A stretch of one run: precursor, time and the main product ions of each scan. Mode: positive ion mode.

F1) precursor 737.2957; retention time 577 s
735.3656 / 0.04; 671.8852 / 0.04; 620.5194 / 0.05; 588.3998 / 0.04; 587.4045 / 0.04; 572.3705 / 0.04; 571.3790 / 0.07; 570.9427 / 0.04; 570.3759 / 0.22; 569.3809 / 1.00; 499.0716 / 0.04; 459.2632 / 0.05; 457.2543 / 0.15; 404.8899 / 0.04; 402.7928 / 0.04; 343.0076 / 0.04; 295.1023 / 0.05; 283.0609 / 0.05; 245.0774 / 0.04; 233.1124 / 0.05; 175.0552 / 0.04; 147.0007 / 0.07

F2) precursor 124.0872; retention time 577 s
124.0869 / 1.00; 83.0626 / 0.03

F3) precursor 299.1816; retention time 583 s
299.1835 / 1.00; 297.1735 / 0.07; 283.1650 / 0.05; 281.1344 / 0.07; 253.1762 / 0.14; 184.8867 / 0.06; 123.0843 / 0.09

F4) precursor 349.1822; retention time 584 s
349.1842 / 1.00; 347.2628 / 0.04; 291.1236 / 0.03; 231.0455 / 0.05; 229.0228 / 0.05; 221.8571 / 0.03; 186.0045 / 0.03; 158.1118 / 0.03; 137.0602 / 0.04; 131.0961 / 0.03

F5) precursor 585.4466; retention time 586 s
585.4470 / 1.00; 583.4312 / 0.06; 566.8585 / 0.05; 564.0063 / 0.06; 514.9622 / 0.05; 462.9677 / 0.05; 455.1875 / 0.05; 416.7710 / 0.07; 350.2059 / 0.05; 323.1490 / 0.07; 307.1672 / 0.05; 295.1889 / 0.05; 269.0172 / 0.05; 250.8522 / 0.05; 248.8602 / 0.05; 225.8790 / 0.06; 191.8965 / 0.05; 188.0447 / 0.05; 153.0030 / 0.08; 140.9786 / 0.06; 90.9787 / 0.05; 80.9477 / 0.18

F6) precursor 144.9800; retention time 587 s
131.9614 / 0.07; 126.9704 / 0.04; 123.9662 / 0.12; 121.9658 / 1.00; 119.9772 / 0.05; 118.9619 / 0.05; 116.9702 / 0.13; 114.9542 / 0.04; 85.0646 / 0.05

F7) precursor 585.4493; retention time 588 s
585.4520 / 1.00; 569.0015 / 0.03; 562.8279 / 0.03; 546.9711 / 0.05; 475.9856 / 0.03; 404.8417 / 0.03; 371.7889 / 0.03; 364.9531 / 0.04; 334.9886 / 0.04; 306.1689 / 0.03; 290.1450 / 0.03; 287.1080 / 0.03; 248.8577 / 0.05; 226.9437 / 0.04; 217.9651 / 0.05; 190.9007 / 0.06; 181.0723 / 0.03; 179.0636 / 0.03; 178.9016 / 0.03; 176.0756 / 0.03; 90.9783 / 0.04; 80.9512 / 0.08

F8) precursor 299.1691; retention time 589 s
296.9998 / 0.26; 271.1681 / 0.32; 253.1708 / 0.30; 241.1494 / 0.33; 184.8912 / 1.00

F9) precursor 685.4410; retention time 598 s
685.4345 / 1.00; 683.0103 / 0.07; 682.4697 / 0.07; 515.2598 / 0.07; 514.2504 / 0.06; 513.1984 / 0.08; 432.1196 / 0.06; 345.1863 / 0.06; 331.2343 / 0.05; 326.0304 / 0.06; 276.8264 / 0.06; 268.8265 / 0.08; 264.1738 / 0.06; 251.8073 / 0.08; 206.8875 / 0.06; 190.9014 / 0.05; 182.0961 / 0.05; 173.0756 / 0.10; 132.9868 / 0.13; 117.0914 / 0.07; 115.9631 / 0.05; 80.9470 / 0.07

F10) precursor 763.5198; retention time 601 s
763.5207 / 0.15; 758.9957 / 0.07; 729.2136 / 0.06; 719.3930 / 0.07; 667.1177 / 0.09; 594.0265 / 0.08; 592.9395 / 0.08; 589.0263 / 0.07; 586.1765 / 0.08; 579.2869 / 0.11; 546.8809 / 0.06; 530.6765 / 0.07; 502.9718 / 0.08; 494.9250 / 0.07; 431.2646 / 0.07; 275.0718 / 0.08; 262.8878 / 0.07; 257.1402 / 0.08; 242.2147 / 0.07; 193.0221 / 0.09; 101.0706 / 1.00; 100.9980 / 0.10

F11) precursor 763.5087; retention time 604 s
761.0196 / 0.05; 743.0482 / 0.05; 722.0162 / 0.07; 715.0978 / 0.05; 713.7689 / 0.09; 707.4929 / 0.10; 685.4404 / 0.06; 679.1318 / 0.07; 596.1254 / 0.05; 480.9253 / 0.05; 428.7972 / 0.05; 423.0634 / 0.06; 413.1540 / 0.06; 369.2002 / 0.06; 262.0120 / 0.07; 258.8910 / 0.05; 197.9689 / 0.05; 189.0464 / 0.09; 115.0824 / 0.05; 102.0651 / 0.08; 101.0717 / 1.00; 90.9741 / 0.05

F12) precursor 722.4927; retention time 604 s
686.4413 / 0.27; 686.3422 / 0.02; 685.4366 / 1.00; 685.3472 / 0.01; 684.1021 / 0.01; 665.4616 / 0.02; 664.4639 / 0.05; 663.4558 / 0.18; 663.3631 / 0.02; 608.3906 / 0.03; 607.3975 / 0.03; 607.3514 / 0.03; 551.3348 / 0.06; 496.2670 / 0.03; 496.2185 / 0.01; 495.2699 / 0.07; 441.1994 / 0.02; 439.2066 / 0.06; 383.1364 / 0.02; 327.0758 / 0.03; 307.1039 / 0.01; 90.9742 / 0.01

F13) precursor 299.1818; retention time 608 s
299.1794 / 1.00; 295.0023 / 0.07; 284.1758 / 0.07; 283.1628 / 0.07; 224.1050 / 0.07; 188.0215 / 0.06; 184.8862 / 0.06; 133.9733 / 0.05; 90.9792 / 0.07

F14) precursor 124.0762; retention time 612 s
106.0658 / 0.51; 94.8922 / 0.51; 83.0571 / 1.00

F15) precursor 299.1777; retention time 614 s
297.1150 / 0.89; 283.1929 / 0.43; 258.0974 / 0.49; 253.1743 / 1.00; 248.9758 / 0.53; 232.1049 / 0.53; 191.0162 / 0.79; 158.1913 / 0.60; 129.9858 / 0.89; 80.9464 / 0.40

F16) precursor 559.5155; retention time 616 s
559.5119 / 1.00; 557.4941 / 0.09; 557.4555 / 0.06; 557.3132 / 0.07; 526.3524 / 0.06; 473.0339 / 0.11; 390.9875 / 0.07; 388.9848 / 0.06; 298.9968 / 0.06; 288.9813 / 0.06; 272.9760 / 0.07; 254.1206 / 0.07; 229.0735 / 0.10; 226.9555 / 0.14; 225.1104 / 0.06; 206.0427 / 0.06; 195.0217 / 0.06; 177.0164 / 0.06; 162.9195 / 0.06; 158.9571 / 0.06; 133.9703 / 0.06; 90.9659 / 0.06

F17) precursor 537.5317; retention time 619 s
537.5334 / 0.49; 535.4301 / 0.04; 507.8836 / 0.04; 495.0025 / 0.06; 489.8339 / 0.07; 489.8029 / 0.09; 433.0035 / 0.04; 426.7853 / 0.04; 369.9489 / 0.04; 366.9799 / 0.04; 300.9975 / 0.04; 300.3072 / 0.06; 299.3038 / 0.07; 283.8004 / 0.04; 283.2827 / 0.23; 282.2779 / 1.00; 281.2974 / 0.17; 271.2820 / 0.04; 259.7927 / 0.05; 203.0415 / 0.04; 200.9559 / 0.05; 90.9731 / 0.07

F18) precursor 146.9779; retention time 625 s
146.9798 / 0.42; 133.9603 / 0.17; 131.9554 / 0.05; 123.9638 / 1.00; 119.0780 / 0.06

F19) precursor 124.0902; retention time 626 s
124.0863 / 1.00; 107.0453 / 0.01; 83.0609 / 0.03

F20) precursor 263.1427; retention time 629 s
263.1436 / 0.18; 261.1293 / 1.00; 246.8988 / 0.05; 244.1214 / 0.06; 233.9016 / 0.04; 228.8912 / 0.05; 215.8906 / 0.06; 210.8842 / 0.05; 162.9501 / 0.05; 148.9621 / 0.12
